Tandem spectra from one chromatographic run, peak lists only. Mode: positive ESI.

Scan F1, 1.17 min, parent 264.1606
144.0650/0.18
190.0707/0.03
204.1016/0.01
218.0821/0.01
218.1194/0.01
219.1142/0.01
232.0966/0.01
232.1176/0.02
236.0930/0.01
246.0763/0.01
246.1098/0.03
246.1499/0.01
264.1586/1.00

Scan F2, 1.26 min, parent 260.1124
152.0699/0.09
154.0852/0.04
160.0961/0.06
180.0650/0.02
182.0803/0.07
186.0748/0.04
200.0908/0.05
210.0748/0.05
212.0908/0.05
214.1064/0.28
224.0907/0.08
232.0976/0.02
242.1003/0.05
260.1090/1.00

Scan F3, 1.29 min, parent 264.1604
144.0650/0.22
190.0708/0.05
232.1167/0.01
246.1113/0.03
264.1586/1.00

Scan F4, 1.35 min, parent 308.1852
166.0730/0.01
244.0989/0.01
248.0928/0.01
255.1140/0.01
258.1345/0.01
262.1126/0.01
264.1789/0.02
276.1429/0.03
280.1189/0.01
290.1101/0.03
290.1452/0.02
291.0996/0.02
291.1334/0.01
308.1870/1.00

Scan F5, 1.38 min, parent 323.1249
87.0435/0.05
130.0855/0.45
131.0694/0.05
158.0807/0.04
164.0697/0.04
190.1064/0.05
224.0911/0.04
242.1012/0.05
260.1116/0.16
274.1268/0.12
292.1379/1.00
306.1021/0.09
306.1382/0.05

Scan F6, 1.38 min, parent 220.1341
55.0326/0.01
132.1017/0.01
160.1118/0.01
174.0914/0.01
178.0499/0.01
178.0860/0.01
192.0654/0.01
192.1018/0.01
202.0863/0.01
202.1203/0.02
203.0822/0.01
220.1319/1.00

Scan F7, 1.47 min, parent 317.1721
245.1124/1.00

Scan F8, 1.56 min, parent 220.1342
55.0325/0.01
132.1012/0.01
174.0910/0.01
176.1062/0.01
178.0853/0.01
189.0654/0.01
192.0654/0.01
192.0986/0.01
202.0827/0.01
202.1197/0.01
220.1319/1.00

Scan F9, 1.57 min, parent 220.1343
55.0325/0.01
174.0914/0.01
192.0654/0.01
192.0998/0.01
202.0860/0.01
202.1211/0.01
220.1322/1.00

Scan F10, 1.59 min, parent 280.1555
159.0572/0.01
220.0954/0.01
220.1321/0.01
221.0920/0.01
234.0754/0.01
234.1105/0.01
235.1071/0.01
244.0953/0.01
248.0905/0.02
262.0693/0.01
262.1045/0.04
262.1424/0.02
263.0970/0.02
280.1538/1.00

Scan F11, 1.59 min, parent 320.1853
230.1541/0.01
258.1129/0.01
260.0924/0.01
274.1100/0.01
275.1034/0.01
275.1398/0.01
276.1631/0.01
292.1208/0.01
297.1275/0.01
302.1118/0.02
302.1453/0.01
303.1016/0.01
303.1354/0.01
320.1869/1.00

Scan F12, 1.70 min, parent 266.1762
136.0620/0.01
188.0571/0.01
194.0496/0.01
206.1181/0.01
220.0827/0.01
220.0981/0.01
230.0810/0.01
234.0625/0.01
234.1143/0.01
248.0564/0.01
248.0902/0.04
248.1262/0.03
249.1254/0.01
266.1742/1.00

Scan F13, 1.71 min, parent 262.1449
203.0812/0.01
216.1001/0.01
216.1395/0.01
218.1178/0.01
234.1102/0.01
244.0937/0.02
244.1321/0.01
245.0917/0.01
262.1423/1.00

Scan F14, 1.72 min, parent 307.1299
243.0810/0.02
245.1269/0.02
247.1107/0.02
261.0913/0.01
261.1251/0.03
262.1060/0.02
263.1369/0.01
271.1082/0.01
279.1342/0.01
289.0835/0.02
289.1173/0.20
289.1537/0.02
290.1030/0.01
307.1302/1.00

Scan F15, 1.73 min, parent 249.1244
178.0541/0.01
187.1229/0.03
189.0549/0.01
189.0918/0.01
203.0669/0.01
203.1071/0.01
205.0984/0.01
217.0642/0.02
221.0952/0.01
221.1304/0.01
231.0806/0.02
231.1130/0.09
232.0981/0.01
249.1231/1.00

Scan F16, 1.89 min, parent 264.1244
85.0280/0.02
204.1016/0.01
205.0521/0.01
218.0791/0.01
218.1161/0.02
220.0968/0.01
222.1117/0.01
236.0924/0.01
236.1249/0.01
246.0745/0.02
246.1111/0.11
246.1503/0.01
247.1076/0.01
264.1212/1.00

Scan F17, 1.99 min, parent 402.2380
321.0970/0.02
339.1080/0.01
349.0921/0.01
356.1234/0.02
356.1607/0.01
357.1448/0.01
366.1470/0.01
367.1021/0.02
374.1281/0.01
374.1733/0.01
384.1178/0.02
384.1547/0.04
384.1927/0.01
402.2367/1.00

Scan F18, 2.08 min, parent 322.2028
276.0832/0.01
276.1211/0.01
277.1170/0.01
286.1036/0.01
290.1579/0.01
303.1320/0.01
304.0823/0.01
304.1205/0.03
304.1586/0.01
305.1129/0.01
305.1489/0.01
322.2001/1.00

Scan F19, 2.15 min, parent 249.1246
176.1060/0.01
203.1196/0.01
204.1010/0.01
205.1335/0.01
217.0965/0.01
221.0949/0.01
221.1284/0.01
231.0769/0.01
231.1123/0.14
231.1472/0.03
232.0953/0.01
249.1227/1.00

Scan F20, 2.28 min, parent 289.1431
111.0435/0.15
205.0851/0.08
271.0705/1.00

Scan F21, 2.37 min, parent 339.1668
226.0813/0.18
236.0658/0.01
267.1805/0.05
277.1648/0.07
293.1603/0.01
295.1752/0.03
303.1321/0.01
307.1235/0.01
321.1086/0.01
321.1500/0.06
324.1661/0.01
339.1631/1.00

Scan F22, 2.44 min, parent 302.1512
301.1178/0.02
301.1497/0.06
301.1899/0.03
302.1086/0.02
302.1505/1.00
302.1747/0.12
302.2118/0.10

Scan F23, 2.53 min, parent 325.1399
261.1263/0.03
262.1065/0.05
265.1207/0.04
279.1357/0.09
280.1158/0.06
289.1182/0.05
290.0998/0.03
293.1151/0.05
306.1375/0.03
307.0961/0.04
307.1308/0.23
307.1685/0.06
308.1097/0.05
325.1423/1.00

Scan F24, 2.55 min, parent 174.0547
146.0593/0.40
174.0545/1.00

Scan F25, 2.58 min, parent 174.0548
146.0595/0.41
174.0546/1.00

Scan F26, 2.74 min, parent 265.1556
72.0815/0.03
247.1104/0.02
247.1432/0.27
248.0901/0.02
248.1241/0.01
248.1483/0.01
265.1536/1.00

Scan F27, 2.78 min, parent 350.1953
288.1967/0.01
304.1196/0.01
305.1469/0.01
314.1422/0.01
318.1469/0.01
332.1132/0.01
332.1522/0.02
332.1877/0.02
333.1086/0.01
333.1451/0.01
350.1970/1.00

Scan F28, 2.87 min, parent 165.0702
119.0848/0.01
123.0798/0.01
137.0591/0.01
137.0953/0.01
141.0644/0.01
147.0796/0.01
165.0689/1.00

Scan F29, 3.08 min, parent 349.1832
205.0978/0.01
289.0376/0.01
303.1367/0.01
317.1136/0.01
317.1501/0.01
331.1341/0.01
331.1671/0.01
349.1820/1.00

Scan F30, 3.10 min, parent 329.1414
119.0852/0.02
133.1006/0.05
143.0698/0.02
161.0958/0.04
179.1060/0.07
203.1064/0.02
209.0989/0.05
221.1164/0.06
225.1295/0.02
227.1089/0.06
269.1195/0.28
285.1502/0.05
287.1307/0.02
329.1443/1.00

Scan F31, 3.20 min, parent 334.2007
334.0659/0.01
334.1263/0.05
334.1659/0.20
334.2005/1.00
334.2362/0.11
334.2752/0.01

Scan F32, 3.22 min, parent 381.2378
57.0217/0.62
62.8837/0.59
69.9128/0.60
72.0506/0.58
86.8626/0.62
87.0638/0.61
94.0137/0.65
221.9659/1.00
287.1376/0.70
338.8852/0.62

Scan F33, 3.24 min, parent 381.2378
65.0137/0.04
116.9739/0.04
119.8904/0.05
134.1705/0.04
142.0074/0.04
150.1856/0.04
158.8769/0.05
246.1837/0.10
274.8781/0.04
282.8170/0.05
346.2102/0.05
381.2412/1.00

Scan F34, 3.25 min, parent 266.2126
152.1427/0.01
154.1221/0.13
180.1376/0.09
198.1482/0.18
206.0798/0.01
220.0956/0.01
234.0761/0.01
234.1113/0.03
248.0913/0.02
248.1271/0.05
248.1670/0.01
248.1999/0.07
266.2103/1.00

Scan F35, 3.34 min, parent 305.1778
112.0483/0.08
159.9214/0.08
245.0917/0.35
259.1057/0.17
273.0860/0.18
273.1218/0.58
277.1176/0.17
277.1516/0.08
287.1010/0.28
287.1375/1.00

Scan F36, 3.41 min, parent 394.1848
114.1020/0.13
236.0678/0.07
244.2123/1.00
320.1877/0.04
376.1375/0.08
376.1807/0.05
394.1814/0.92

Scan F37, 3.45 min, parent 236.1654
190.1213/0.01
204.1013/0.03
218.1174/0.01
218.1532/0.06
219.1140/0.01
236.1635/1.00

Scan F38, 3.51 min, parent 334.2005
316.1190/0.01
316.1894/0.01
334.2023/1.00

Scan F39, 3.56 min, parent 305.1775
65.9101/0.12
111.1442/0.14
128.1011/0.12
159.1297/0.14
162.1434/0.14
175.9283/0.15
221.0129/0.15
245.0917/0.79
273.1219/0.28
287.1388/1.00
294.8282/0.15

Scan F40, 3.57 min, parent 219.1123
120.0800/0.03
159.0910/0.71
159.1155/0.03
160.0750/0.61
173.0953/0.05
177.1016/0.56
191.1066/0.04
201.1020/0.23
219.1160/1.00

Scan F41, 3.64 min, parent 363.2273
105.0693/0.03
109.1006/0.01
118.0493/0.01
119.0848/0.02
201.1626/0.01
211.1480/0.01
217.1581/0.01
229.1577/0.03
245.1523/0.02
246.1843/0.03
319.2000/0.13
331.1318/0.01
345.1437/0.01
363.2286/1.00

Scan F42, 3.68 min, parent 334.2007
316.1896/0.03
334.2005/1.00

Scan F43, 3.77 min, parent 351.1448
273.1247/0.23
277.1169/0.24
287.1317/0.25
289.1178/0.19
291.0944/0.21
291.1312/0.53
301.1191/0.38
305.1467/0.34
315.1260/0.37
319.1307/1.00
319.1673/0.25
323.1620/0.29
333.1443/0.96
333.1846/0.44

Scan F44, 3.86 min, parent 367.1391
322.1384/1.00

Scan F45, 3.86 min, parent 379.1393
301.1167/0.15
305.1461/0.20
315.0945/0.26
319.1258/0.30
319.1633/0.16
329.1120/0.18
333.1430/0.27
343.0888/0.15
347.1221/1.00
347.1596/0.97
360.1797/0.17
361.0998/0.56
361.1363/0.52
361.1747/0.88

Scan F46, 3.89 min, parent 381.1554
51.0391/0.08
164.0708/0.10
299.1285/0.12
303.1332/0.11
307.1306/0.14
321.1468/0.12
338.3092/0.08
345.1396/0.13
349.1411/0.32
349.1789/0.14
363.1089/0.09
363.1536/0.31
363.1968/0.11
381.1607/1.00

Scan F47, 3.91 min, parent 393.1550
287.1314/0.18
301.1177/0.21
315.1331/0.21
329.1428/0.31
333.1428/0.33
343.1293/0.20
347.1589/0.33
357.1421/0.19
361.1411/1.00
361.1779/0.34
375.0627/0.32
375.1542/0.86
375.1981/0.54
376.1392/0.22

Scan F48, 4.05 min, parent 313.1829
64.9397/0.28
124.8748/0.30
135.0478/0.35
157.0320/0.43
159.0473/0.37
214.1900/0.30
295.1715/1.00

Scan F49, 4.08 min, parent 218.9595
159.0806/0.60
173.0968/0.42
173.1319/0.41
174.0911/0.44
177.0915/0.51
190.0873/0.53
191.0694/0.54
191.0858/0.76
191.1074/0.42
201.0920/0.44
203.0862/0.71
204.0937/0.75
209.0393/1.00

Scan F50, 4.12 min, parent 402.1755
100.0982/0.27
180.8084/0.27
202.1428/0.26
213.0740/0.30
231.0842/0.27
236.1482/1.00
346.0099/0.25
356.1549/0.70
370.1389/0.59
370.1758/0.61
374.1628/0.51
384.1517/0.71
384.1865/0.91
384.2230/0.51

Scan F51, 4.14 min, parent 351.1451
184.0952/0.26
277.1176/0.14
287.1361/0.21
291.1335/0.37
301.1168/0.33
305.1470/0.25
319.0930/0.20
319.1291/1.00
319.1649/0.61
323.1606/0.15
333.1056/0.21
333.1430/0.82
333.1813/0.27
334.1290/0.18

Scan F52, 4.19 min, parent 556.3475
85.0685/0.15
90.0286/0.23
96.0577/0.16
146.8573/0.15
181.1203/0.15
281.1736/0.16
369.2058/0.17
428.1758/0.15
464.3383/0.16
506.2598/0.15
538.3398/0.98
539.3420/0.27
541.0692/0.15
556.3458/1.00

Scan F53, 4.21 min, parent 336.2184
65.9238/0.01
72.8981/0.01
84.0525/0.01
119.9432/0.01
163.9534/0.01
165.0695/0.01
222.7710/0.01
233.8809/0.01
241.2004/0.01
288.9850/0.01
303.0232/0.01
304.1919/0.01
324.0010/0.01
336.2177/1.00

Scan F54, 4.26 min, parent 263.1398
152.0705/0.02
219.1494/0.01
231.1478/0.03
235.1108/0.01
245.1305/0.01
263.1383/1.00

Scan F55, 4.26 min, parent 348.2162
316.1899/0.05
348.2155/1.00

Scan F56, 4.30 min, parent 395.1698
184.1116/0.04
199.1349/0.88
281.1498/0.15
321.1469/0.04
335.1646/0.05
350.1354/0.06
363.1200/0.07
363.1538/0.07
363.1932/0.09
377.1337/0.07
377.2101/0.05
377.2450/0.05
384.0001/0.05
395.1714/1.00

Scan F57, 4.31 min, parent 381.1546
229.1578/0.05
300.0616/0.05
301.0696/1.00
303.1273/0.04
307.1297/0.06
321.1478/0.10
331.1259/0.06
335.1601/0.06
345.1382/0.06
349.1404/0.16
349.1787/0.08
363.1523/0.11
363.1904/0.06

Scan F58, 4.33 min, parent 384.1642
51.0736/0.63
55.0250/0.96
55.0272/0.68
58.0401/0.73
65.8869/0.84
65.8899/0.73
171.2001/0.92
231.0579/0.86
310.1961/0.86
366.1890/1.00

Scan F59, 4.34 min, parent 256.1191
160.0304/0.24
184.0302/0.28
188.0255/0.17
192.0651/0.19
196.0309/0.15
208.0303/0.43
212.0254/0.37
220.0299/0.19
224.0913/1.00
226.0406/0.43
228.1021/0.13
236.0247/0.42
238.1441/0.15
240.0195/0.29

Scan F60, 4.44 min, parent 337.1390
217.0961/0.06
241.0962/0.08
242.0806/0.05
244.0959/0.06
245.0914/1.00
259.1071/0.21
270.0761/0.05
277.1182/0.19
287.1020/0.37
305.1124/0.49
337.1423/0.82

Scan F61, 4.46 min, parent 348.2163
235.1072/0.01
288.1264/0.01
302.1428/0.01
316.1153/0.02
316.1898/0.04
330.0984/0.01
330.1340/0.02
330.1729/0.01
330.2086/0.02
331.1299/0.01
348.2185/1.00

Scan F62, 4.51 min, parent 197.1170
115.0534/0.07
139.0532/0.11
143.0487/0.10
149.0374/0.07
153.0326/0.07
163.0536/0.33
167.0486/0.13
169.1010/0.06
173.0381/0.28
177.0328/0.21
185.0379/0.70
187.0535/1.00
191.0484/0.75
195.0442/0.06

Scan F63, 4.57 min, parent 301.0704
286.0465/0.01
301.0702/1.00

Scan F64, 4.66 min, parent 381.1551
105.0698/0.28
119.0855/0.24
142.9952/0.13
201.1631/0.19
229.1590/0.32
246.1855/1.00
321.1499/0.22
322.1997/0.14
335.1605/0.22
337.1568/0.22
349.1414/0.47
349.1786/0.24
363.1959/0.15
377.0998/0.13

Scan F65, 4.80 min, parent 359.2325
107.0850/0.04
133.1013/0.02
135.0799/0.07
149.0958/0.03
161.0956/0.05
164.1065/0.04
176.1067/0.02
178.1218/0.02
196.1328/0.03
205.1330/0.18
312.1951/0.04
341.2245/0.04
342.2050/0.04
359.2366/1.00

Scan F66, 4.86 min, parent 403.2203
286.1767/0.06
343.1289/0.01
343.1687/0.01
371.1610/0.01
385.1789/0.01
403.2238/1.00

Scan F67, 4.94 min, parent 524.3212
110.0958/0.10
450.3200/0.15
488.3006/0.07
506.3097/0.75
524.3235/1.00

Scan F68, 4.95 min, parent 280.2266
260.0254/0.01
280.2264/1.00

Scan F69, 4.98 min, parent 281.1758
263.1635/0.11
264.1669/0.02
264.2313/0.01
281.1739/1.00

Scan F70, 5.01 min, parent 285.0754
225.1253/0.01
239.1416/0.01
243.1135/0.02
257.1298/0.01
270.0513/0.01
285.0715/1.00

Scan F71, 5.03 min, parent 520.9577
74.0680/0.43
92.8964/0.47
102.9209/0.53
131.0847/0.49
174.9678/0.55
365.1702/1.00
367.7283/0.52
392.3163/0.51
475.2029/0.91
503.3112/0.90

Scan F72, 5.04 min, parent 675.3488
75.0387/0.05
176.1065/0.19
177.1104/0.04
206.1173/0.02
234.1117/0.03
601.3464/0.24
602.3500/0.20
603.3532/0.02
675.3466/1.00

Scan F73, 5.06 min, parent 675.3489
75.0387/0.05
176.1064/0.16
177.1124/0.02
206.1181/0.01
234.1125/0.02
601.3465/0.25
602.3516/0.07
675.3467/1.00

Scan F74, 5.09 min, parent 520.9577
57.9103/0.45
81.9870/0.36
103.8924/0.36
106.0219/0.36
117.1318/0.37
128.0692/0.39
180.9258/0.40
185.8494/0.41
187.1941/0.38
402.2864/0.45
488.2014/1.00
502.1936/0.60
502.3134/0.44
503.3071/0.65

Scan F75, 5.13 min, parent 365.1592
123.0798/0.06
219.0868/0.12
254.1558/0.08
305.1139/0.06
305.1479/0.08
317.1883/0.06
319.1623/0.06
329.2591/0.12
333.1056/0.06
333.1438/0.18
337.1106/0.07
337.1468/0.06
347.1538/0.09
365.1593/1.00

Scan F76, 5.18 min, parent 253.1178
161.0706/0.03
189.0653/0.01
193.0976/0.02
194.1048/0.01
197.0950/0.01
207.1159/0.01
211.0742/0.01
211.1119/0.01
221.0921/0.05
225.0877/0.01
225.1272/0.02
235.1105/0.01
253.1188/1.00

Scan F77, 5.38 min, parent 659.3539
65.0384/0.01
176.1067/0.16
177.1110/0.02
206.1167/0.02
234.1119/0.02
585.3521/0.20
586.3560/0.08
659.3530/1.00

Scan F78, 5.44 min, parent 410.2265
154.0859/0.01
159.1165/0.01
310.1743/0.01
372.2530/0.02
373.2559/0.01
410.2271/1.00

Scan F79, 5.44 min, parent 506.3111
110.0958/0.31
126.0911/0.02
414.3006/0.02
432.3093/0.08
470.2885/0.05
478.3172/0.02
488.2987/0.37
506.3123/1.00

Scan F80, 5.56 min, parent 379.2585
361.2474/0.10
379.2578/1.00

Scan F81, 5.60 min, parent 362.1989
192.0701/0.11
280.1912/0.08
298.2002/1.00

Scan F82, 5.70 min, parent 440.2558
236.1646/0.08
408.2287/1.00
422.1664/0.10

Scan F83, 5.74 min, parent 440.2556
152.0708/0.06
234.1489/0.04
236.1656/0.08
302.0347/0.05
404.2793/0.16
408.2291/1.00
422.2104/0.15
422.2892/0.18

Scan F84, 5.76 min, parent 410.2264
127.0383/0.01
129.0276/0.01
145.0490/0.01
154.0858/0.02
236.1640/0.01
310.1740/0.01
372.2516/0.01
410.2264/1.00

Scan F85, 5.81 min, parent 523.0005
58.0336/0.15
85.1168/0.11
142.0858/0.91
147.0565/0.11
152.8666/0.11
302.0257/0.17
447.1996/0.12
460.3448/0.19
504.2945/1.00
513.2667/0.11

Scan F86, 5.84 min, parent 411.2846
188.9094/0.02
393.2733/0.17
411.2865/1.00

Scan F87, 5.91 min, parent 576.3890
61.9279/0.06
63.9289/0.08
166.1221/0.80
167.1246/0.16
207.9070/0.05
308.2181/0.10
309.2219/0.12
430.1821/0.05
476.6772/0.08
539.3470/0.11
544.2592/0.05
548.7422/0.06
557.3572/1.00
576.3903/0.35

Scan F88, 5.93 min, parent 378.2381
81.0709/0.01
156.1022/0.01
180.1491/0.01
214.0887/0.01
316.2402/0.02
334.2502/0.02
345.2171/0.01
360.2283/0.01
362.8653/0.01
378.2363/1.00

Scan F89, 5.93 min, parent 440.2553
82.0273/0.04
88.9974/0.04
149.0962/0.05
197.9926/0.05
221.1294/0.04
221.8282/0.04
245.0910/0.04
302.0276/0.07
398.2713/0.05
408.1628/0.06
408.2287/1.00
408.2773/0.05
422.1492/0.13

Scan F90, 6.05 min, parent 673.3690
65.0388/0.02
176.1064/0.24
177.1137/0.02
206.1166/0.04
234.1117/0.03
585.3511/0.30
586.3545/0.04
673.3686/1.00

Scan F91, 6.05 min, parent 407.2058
80.8687/0.79
84.0814/0.73
114.0904/0.77
196.9824/0.86
215.8216/0.73
216.2426/0.73
221.8212/1.00
255.7494/0.75
264.0287/0.70
266.1688/0.83
333.1445/0.74
341.3727/0.98
347.1569/0.78
381.2286/0.72

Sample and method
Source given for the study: environmental samples
Acquired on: LTQ Orbitrap Elite
Study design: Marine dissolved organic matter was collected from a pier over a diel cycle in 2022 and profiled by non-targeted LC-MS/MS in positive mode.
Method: positive mode DDA LC-MS/MS, LTQ Orbitrap Elite
Material: seawater dissolved organic matter
Extract: PPL solid-phase extraction
Setting: coastal pier, diel sampling
Dataset: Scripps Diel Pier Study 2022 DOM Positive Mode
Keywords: DOM, Non-targeted LC-MS/MS, marine, diel
MassIVE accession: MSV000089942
